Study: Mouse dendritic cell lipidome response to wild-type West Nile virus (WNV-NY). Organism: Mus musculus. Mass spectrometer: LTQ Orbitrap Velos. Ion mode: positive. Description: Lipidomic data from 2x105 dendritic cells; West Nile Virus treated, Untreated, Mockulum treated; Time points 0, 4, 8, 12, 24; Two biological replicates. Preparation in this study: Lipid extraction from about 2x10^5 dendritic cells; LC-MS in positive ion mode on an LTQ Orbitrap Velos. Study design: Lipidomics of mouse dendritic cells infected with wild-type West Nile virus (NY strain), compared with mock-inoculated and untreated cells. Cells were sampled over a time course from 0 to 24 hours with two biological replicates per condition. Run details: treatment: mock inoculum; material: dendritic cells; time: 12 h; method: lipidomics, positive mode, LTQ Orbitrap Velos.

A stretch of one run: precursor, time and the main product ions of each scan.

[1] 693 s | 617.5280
n;Product m/z;Int.
1;599.414;1000
2;600.394;949
3;320.350;466
4;581.676;244
5;493.274;209
6;572.068;146
7;335.141;139
8;582.428;138
9;575.504;130
10;585.483;121
11;603.718;117
12;134.999;116
13;605.385;115
14;323.705;109
15;580.716;105
16;525.180;101
17;609.145;100
18;418.286;99

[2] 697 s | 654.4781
n;Product m/z;Int.
1;200.124;1000
2;455.216;819
3;437.220;728
4;409.237;198
5;393.287;166
6;637.424;62
7;299.222;50
8;320.217;48
9;455.850;36
10;391.281;34
11;357.172;30

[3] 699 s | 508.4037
n;Product m/z;Int.
1;223.054;1000
2;453.126;530
3;279.116;282
4;449.190;138
5;397.070;84
6;241.064;65
7;369.178;62
8;440.428;61
9;199.767;57
10;373.156;56
11;154.844;55
12;433.348;53
13;265.995;52
14;168.817;51
15;423.360;51
16;139.108;51

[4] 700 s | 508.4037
n;Product m/z;Int.
1;453.101;1000
2;449.261;410
3;309.132;186
4;223.040;164
5;491.255;146
6;490.148;145
7;476.235;122
8;279.069;107
9;396.923;98
10;500.025;91
11;200.241;73
12;480.221;56
13;463.438;53
14;445.308;50
15;450.281;47
16;481.236;46
17;500.961;46
18;393.162;44

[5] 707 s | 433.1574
n;Product m/z;Int.
1;377.068;1000
2;320.975;430
3;279.042;356
4;244.950;148
5;223.001;98
6;215.044;96
7;335.160;65
8;415.249;32

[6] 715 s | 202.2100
n;Product m/z;Int.
1;202.079;1000
2;202.209;315
3;201.206;165
4;202.158;24
5;202.049;15
6;202.109;10
7;202.116;10
8;202.031;7
9;202.022;5

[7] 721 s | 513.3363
n;Product m/z;Int.
1;387.265;1000
2;314.186;724
3;495.311;667
4;496.354;636
5;313.259;522
6;453.442;240
7;505.015;203
8;455.541;195
9;504.067;188
10;411.104;166
11;481.161;164
12;468.269;125
13;467.425;108
14;482.257;107
15;414.223;102
16;497.451;87
17;254.173;86
18;439.461;76

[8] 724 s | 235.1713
n;Product m/z;Int.
1;217.112;1000
2;179.128;947
3;193.024;240
4;135.141;96
5;137.138;58
6;191.227;58
7;189.156;57
8;121.114;54
9;175.153;53

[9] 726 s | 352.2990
n;Product m/z;Int.
1;335.279;1000
2;317.235;534
3;334.261;462
4;307.257;156
5;280.209;87
6;310.132;78
7;278.237;76
8;289.198;75
9;271.222;61
10;336.127;54
11;308.034;53
12;320.283;50
13;316.323;40
14;299.212;39
15;137.928;35

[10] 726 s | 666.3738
n;Product m/z;Int.
1;621.315;1000
2;509.189;601
3;433.157;275
4;279.116;222
5;453.126;205
6;223.053;172
7;271.207;124
8;335.180;81
9;565.252;68
10;215.145;66
11;397.058;38
12;297.126;36

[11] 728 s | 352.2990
n;Product m/z;Int.
1;335.329;1000
2;317.124;520
3;334.318;457
4;320.288;188
5;307.271;114
6;289.228;81
7;324.139;70
8;280.201;68
9;292.218;62
10;336.087;56
11;165.073;56
12;306.374;52
13;299.299;51
14;268.209;50
15;255.102;44
16;161.118;43
17;264.210;39
18;271.173;38

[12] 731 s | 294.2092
n;Product m/z;Int.
1;277.174;1000
2;221.086;436
3;276.272;392
4;259.156;105
5;170.093;87
6;156.049;63
7;210.176;31

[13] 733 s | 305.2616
n;Product m/z;Int.
1;305.260;1000
2;287.268;737
3;151.045;396
4;179.118;208
5;288.255;185
6;193.068;154
7;269.253;135
8;259.306;123
9;123.095;89
10;243.302;87
11;245.145;82
12;217.160;68
13;247.214;67
14;277.216;67
15;249.229;66
16;133.044;55
17;273.187;54
18;219.232;52

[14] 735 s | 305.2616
n;Product m/z;Int.
1;287.176;1000
2;151.068;321
3;288.288;260
4;277.283;184
5;179.112;148
6;269.314;125
7;133.076;114
8;193.180;104
9;273.075;86
10;249.285;81
11;259.311;76
12;89.099;67
13;245.223;61
14;235.224;51
15;263.298;48
16;207.221;40
17;245.856;38
18;260.227;37

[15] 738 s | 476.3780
n;Product m/z;Int.
1;200.202;1000
2;420.145;637
3;419.140;108
4;221.119;91
5;133.087;60
6;375.175;52
7;251.005;38
8;194.092;33
9;212.811;31
10;92.986;30

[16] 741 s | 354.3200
n;Product m/z;Int.
1;103.050;1000
2;337.248;471
3;336.238;458
4;175.065;404
5;267.078;246
6;322.140;137
7;282.265;136
8;264.139;133
9;165.101;118
10;281.243;108
11;318.317;83
12;309.232;83
13;165.998;81
14;266.162;74
15;324.765;67
16;294.258;67
17;296.180;60
18;284.970;57

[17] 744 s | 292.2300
n;Product m/z;Int.
1;275.212;1000
2;274.260;511
3;257.248;145
4;233.247;114
5;247.130;71
6;151.130;70
7;156.125;66
8;246.173;56
9;239.234;40
10;234.250;38
11;276.012;37
12;265.212;36
13;208.116;36
14;220.132;34
15;184.180;32

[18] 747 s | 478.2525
n;Product m/z;Int.
1;422.203;1000
2;461.363;881
3;460.530;541
4;433.263;401
5;449.226;337
6;418.250;267
7;392.862;256
8;394.181;223
9;462.203;217
10;421.489;215
11;405.257;213
12;450.244;166
13;420.467;159
14;469.783;154
15;279.044;153
16;280.279;147
17;415.320;133
18;432.304;133

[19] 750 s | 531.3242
n;Product m/z;Int.
1;473.333;1000
2;475.210;903
3;513.268;614
4;514.258;479
5;387.258;324
6;474.381;250
7;515.395;213
8;499.355;176
9;476.250;164
10;486.509;118
11;471.218;117
12;485.548;117
13;449.151;108
14;306.670;97
15;460.555;93
16;512.396;91
17;523.037;82
18;501.488;81

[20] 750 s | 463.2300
n;Product m/z;Int.
1;463.232;1000
2;355.196;542
3;407.169;191
4;354.194;134
5;165.032;128
6;353.191;78
7;166.036;63
8;167.037;53
9;299.133;52
10;406.167;51
11;298.131;35
12;109.042;28
13;242.068;27
14;243.071;19
15;241.064;19

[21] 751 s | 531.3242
n;Product m/z;Int.
1;473.260;1000
2;475.128;871
3;513.417;591
4;387.209;336
5;514.275;219
6;512.740;217
7;476.338;188
8;499.375;170
9;474.324;163
10;471.280;161
11;353.136;152
12;486.341;151
13;500.432;138
14;515.212;112
15;498.678;103
16;332.349;96
17;522.128;95
18;523.404;92

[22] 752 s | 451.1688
n;Product m/z;Int.
1;395.048;1000
2;387.184;723
3;433.124;599
4;331.118;61
5;395.727;47

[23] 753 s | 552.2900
n;Product m/z;Int.
1;451.168;1000
2;395.105;190
3;387.196;145
4;433.157;105
5;331.133;36

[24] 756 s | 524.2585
n;Product m/z;Int.
1;451.227;1000
2;507.249;643
3;506.283;355
4;482.216;324
5;469.157;307
6;515.920;106
7;505.354;106
8;481.323;83
9;492.375;64
10;479.230;59
11;466.409;57
12;464.833;46
13;393.105;45
14;447.235;44
15;459.138;43
16;480.293;38
17;179.023;33
18;381.326;32

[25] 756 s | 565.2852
n;Product m/z;Int.
1;451.168;1000
2;509.231;168
3;282.281;151
4;310.313;147
5;195.038;128
6;433.157;118
7;387.198;108
8;395.103;105
9;509.171;92
10;271.210;92
11;327.342;83
12;223.054;79
13;299.310;72
14;279.118;63
15;309.328;56
16;453.123;53
17;266.292;48
18;349.241;44

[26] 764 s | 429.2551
n;Product m/z;Int.
1;411.246;1000
2;341.117;922
3;318.897;756
4;383.287;399
5;412.334;180
6;219.268;146
7;233.227;136
8;373.292;108
9;359.204;101
10;393.352;93
11;365.400;78
12;208.929;75
13;397.176;57
14;387.248;55
15;339.271;52
16;384.287;51
17;193.079;48
18;357.234;47

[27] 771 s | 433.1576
n;Product m/z;Int.
1;377.091;1000
2;320.998;497
3;279.217;229
4;244.966;111
5;223.076;89
6;215.095;77
7;335.194;71
8;322.932;54
9;415.346;40

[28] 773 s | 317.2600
n;Product m/z;Int.
1;317.264;1000
2;299.338;231
3;261.066;157
4;233.148;72
5;289.183;52
6;176.022;50
7;245.138;50
8;163.143;40
9;300.157;40
10;257.028;39
11;281.209;36
12;232.205;34
13;243.149;29
14;174.987;26
15;285.251;23
16;241.130;21
17;193.072;21
18;271.220;21

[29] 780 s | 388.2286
n;Product m/z;Int.
1;371.176;1000
2;343.129;966
3;344.254;682
4;370.317;415
5;342.318;379
6;332.166;313
7;163.100;217
8;262.219;191
9;331.268;145
10;352.417;127
11;353.332;99
12;251.165;68
13;328.243;65
14;248.209;55
15;357.163;54
16;298.296;51
17;311.153;46
18;325.290;46

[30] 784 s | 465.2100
n;Product m/z;Int.
1;447.354;1000
2;409.157;711
3;448.356;451
4;258.975;337
5;405.202;310
6;436.189;261
7;433.148;223
8;419.329;222
9;258.033;173
10;402.232;173
11;391.301;146
12;406.318;145
13;375.044;144
14;420.291;117
15;387.170;107
16;393.294;91
17;354.879;83
18;206.987;82

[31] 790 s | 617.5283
n;Product m/z;Int.
1;600.539;1000
2;599.363;879
3;581.579;334
4;573.678;296
5;582.379;275
6;557.201;245
7;309.880;224
8;520.334;220
9;605.954;197
10;601.515;181
11;572.611;175
12;498.543;171
13;593.046;150
14;471.338;148
15;575.497;133
16;465.522;129
17;175.071;127
18;589.302;122

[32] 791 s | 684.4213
n;Product m/z;Int.
1;405.119;1000
2;429.072;373
3;349.107;144
4;341.035;74
5;387.185;58
6;666.199;43
7;667.393;42
8;404.037;36
9;369.184;32

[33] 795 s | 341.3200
n;Product m/z;Int.
1;296.265;1000
2;324.274;470
3;323.263;387
4;281.254;222
5;251.173;136
6;293.245;122
7;295.204;112
8;299.187;93
9;278.233;54
10;267.103;53
11;269.126;49
12;253.224;43
13;182.180;42
14;305.305;34
15;285.177;33
16;309.259;32

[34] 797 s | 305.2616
n;Product m/z;Int.
1;287.158;1000
2;288.239;497
3;151.041;161
4;245.301;108
5;259.272;105
6;179.176;93
7;270.166;86
8;269.203;76
9;286.324;74
10;243.227;74
11;277.254;74
12;249.085;73
13;246.220;67
14;133.099;64
15;247.214;63
16;289.179;47
17;165.054;46
18;231.093;45

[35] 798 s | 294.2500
n;Product m/z;Int.
1;277.162;1000
2;276.224;727
3;259.158;213
4;170.043;185
5;234.126;91
6;241.152;65
7;210.153;60
8;196.115;48
9;224.115;32

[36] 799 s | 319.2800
n;Product m/z;Int.
1;301.164;1000
2;302.104;310
3;259.141;169
4;150.989;155
5;261.151;141
6;161.112;130
7;273.179;116
8;284.254;84
9;274.308;76
10;189.128;68
11;163.208;62
12;245.135;57
13;167.155;55
14;283.347;53
15;270.271;45
16;190.943;42
17;276.090;41
18;231.157;38

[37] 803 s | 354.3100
n;Product m/z;Int.
1;318.243;1000
2;103.076;583
3;225.162;87
4;280.257;30
5;119.072;30

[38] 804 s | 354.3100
n;Product m/z;Int.
1;318.241;1000
2;103.056;372
3;337.240;327
4;336.325;214
5;267.063;130
6;225.160;115
7;309.170;72
8;322.247;58
9;282.264;46
10;308.232;34
11;294.207;32

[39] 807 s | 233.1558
n;Product m/z;Int.
1;215.168;1000
2;191.186;301
3;177.210;250
4;135.134;246
5;149.153;199
6;137.159;173
7;175.174;171
8;202.118;88
9;217.044;61
10;173.128;40
11;121.132;35

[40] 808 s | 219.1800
n;Product m/z;Int.
1;140.940;1000
2;201.129;984
3;163.120;717
4;149.121;391
5;177.187;374
6;159.056;215
7;191.181;215
8;123.138;165
9;202.173;136
10;147.070;118
11;104.867;77
12;175.053;49
13;145.049;43
14;148.016;37

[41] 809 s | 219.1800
n;Product m/z;Int.
1;141.024;1000
2;201.162;840
3;163.149;571
4;107.089;329
5;159.094;253
6;191.153;220
7;177.128;194
8;135.162;156
9;201.934;112
10;147.145;69
11;123.161;67
12;134.053;52
13;173.132;48
14;144.950;48
15;99.122;37
16;190.149;36
17;149.949;33

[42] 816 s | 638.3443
n;Product m/z;Int.
1;582.251;1000
2;526.186;688
3;394.093;470
4;393.090;454
5;337.026;446
6;338.030;247
7;525.183;176
8;147.118;112
9;470.125;99
10;239.051;91
11;581.241;91
12;240.052;81
13;469.122;67
14;148.121;55
15;339.220;51
16;165.098;49
17;420.723;45
18;349.082;39

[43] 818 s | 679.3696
n;Product m/z;Int.
1;661.530;1000
2;662.453;631
3;621.533;528
4;387.394;300
5;635.321;285
6;536.265;267
7;637.584;248
8;577.299;242
9;443.453;235
10;594.437;234
11;366.975;213
12;527.541;212
13;619.655;207
14;655.105;197
15;631.355;196
16;329.240;193
17;380.876;190
18;623.461;176

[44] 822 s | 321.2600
n;Product m/z;Int.
1;303.165;1000
2;289.219;347
3;265.106;284
4;304.253;265
5;285.289;259
6;189.117;140
7;275.260;124
8;279.297;101
9;233.228;83
10;210.890;77
11;249.173;74
12;223.093;68
13;137.100;54
14;247.204;49
15;191.153;47
16;195.195;45
17;273.198;44
18;209.145;41

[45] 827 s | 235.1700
n;Product m/z;Int.
1;217.148;1000
2;192.979;274
3;179.117;176
4;165.171;115
5;123.136;105
6;109.125;89
7;121.012;71
8;207.093;68
9;177.113;51
10;137.162;48
11;161.109;42
12;139.091;38
13;174.975;35
14;153.167;34
15;199.155;33
16;218.120;32
17;151.094;32

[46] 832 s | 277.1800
n;Product m/z;Int.
1;235.182;1000
2;259.139;626
3;203.038;309
4;221.049;195
5;201.118;137
6;231.225;129
7;260.217;125
8;161.108;117
9;183.157;97
10;217.115;86
11;249.184;77
12;159.140;61
13;177.101;55
14;193.227;53
15;165.078;51
16;207.147;49
17;147.084;39
18;242.232;38

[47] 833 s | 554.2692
n;Product m/z;Int.
1;453.143;1000
2;452.188;497
3;536.325;298
4;499.123;193
5;537.416;190
6;498.344;119
7;481.213;74
8;522.366;59
9;545.851;55
10;451.246;51
11;494.298;51
12;525.460;45
13;509.438;41
14;482.299;38
15;367.917;38
16;345.198;37
17;322.348;36
18;544.758;36

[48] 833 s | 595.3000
n;Product m/z;Int.
1;117.011;1000
2;407.009;879
3;147.118;147
4;393.090;78
5;481.179;60
6;565.156;55
7;509.093;52
8;376.998;51
9;239.049;46
10;147.022;44
11;295.112;43
12;189.165;39
13;539.103;33

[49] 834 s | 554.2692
n;Product m/z;Int.
1;453.193;1000
2;452.249;508
3;498.306;194
4;537.522;171
5;536.311;167
6;498.990;163
7;509.411;135
8;491.410;97
9;423.064;86
10;494.150;68
11;480.445;60
12;481.234;57
13;496.290;50
14;451.253;50
15;545.895;43
16;519.504;42
17;224.257;38
18;396.094;38

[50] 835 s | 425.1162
n;Product m/z;Int.
1;369.073;1000
2;195.003;768
3;313.121;404
4;407.231;183
5;283.087;65
6;165.044;51
7;379.334;35
8;245.082;34
9;408.416;33

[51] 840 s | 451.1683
n;Product m/z;Int.
1;395.111;1000
2;387.177;135
3;433.145;121
4;394.277;31

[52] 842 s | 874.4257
n;Product m/z;Int.
1;595.144;1000
2;280.183;548
3;539.085;434
4;565.214;145
5;245.164;114
6;263.195;104
7;509.006;48

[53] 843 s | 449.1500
n;Product m/z;Int.
1;393.090;1000
2;449.152;735
3;337.026;326
4;260.994;299
5;147.118;41

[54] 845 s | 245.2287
n;Product m/z;Int.
1;161.086;1000
2;175.126;911
3;147.084;785
4;189.103;720
5;133.055;583
6;163.174;579
7;149.060;541
8;217.193;368
9;121.067;345
10;203.189;277
11;119.032;200
12;123.053;175
13;135.040;161
14;177.096;107
15;137.118;95
16;109.146;90
17;107.069;80
18;151.161;67

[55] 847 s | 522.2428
n;Product m/z;Int.
1;449.129;1000
2;505.196;301
3;466.188;130
4;504.418;84

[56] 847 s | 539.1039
n;Product m/z;Int.
1;117.011;1000
2;393.089;187
3;509.093;112
4;539.104;101
5;337.026;51
6;147.022;48

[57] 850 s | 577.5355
n;Product m/z;Int.
1;559.401;1000
2;560.438;685
3;542.669;233
4;566.009;226
5;518.747;211
6;569.065;160
7;416.290;142
8;561.724;137
9;545.519;134
10;519.387;134
11;521.402;132
12;280.244;129
13;536.895;126
14;467.154;123
15;531.407;99
16;496.373;83
17;395.093;79
18;532.307;78

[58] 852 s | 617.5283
n;Product m/z;Int.
1;600.316;1000
2;599.408;961
3;320.330;696
4;581.499;225
5;573.260;210
6;484.930;185
7;261.197;184
8;582.409;179
9;601.060;177
10;561.234;173
11;487.179;160
12;586.368;160
13;408.656;159
14;544.689;151
15;502.936;143
16;460.382;136
17;416.103;132
18;608.605;126

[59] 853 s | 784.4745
n;Product m/z;Int.
1;728.341;1000
2;368.240;425
3;766.443;158
4;767.572;115
5;280.171;55
6;724.462;48
7;772.576;44
8;449.191;43
9;762.617;36
10;725.573;32
11;435.136;31
12;748.369;30
13;511.390;30

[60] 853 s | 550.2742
n;Product m/z;Int.
1;449.152;1000
2;393.089;607
3;532.407;116
4;318.209;42
5;337.025;42
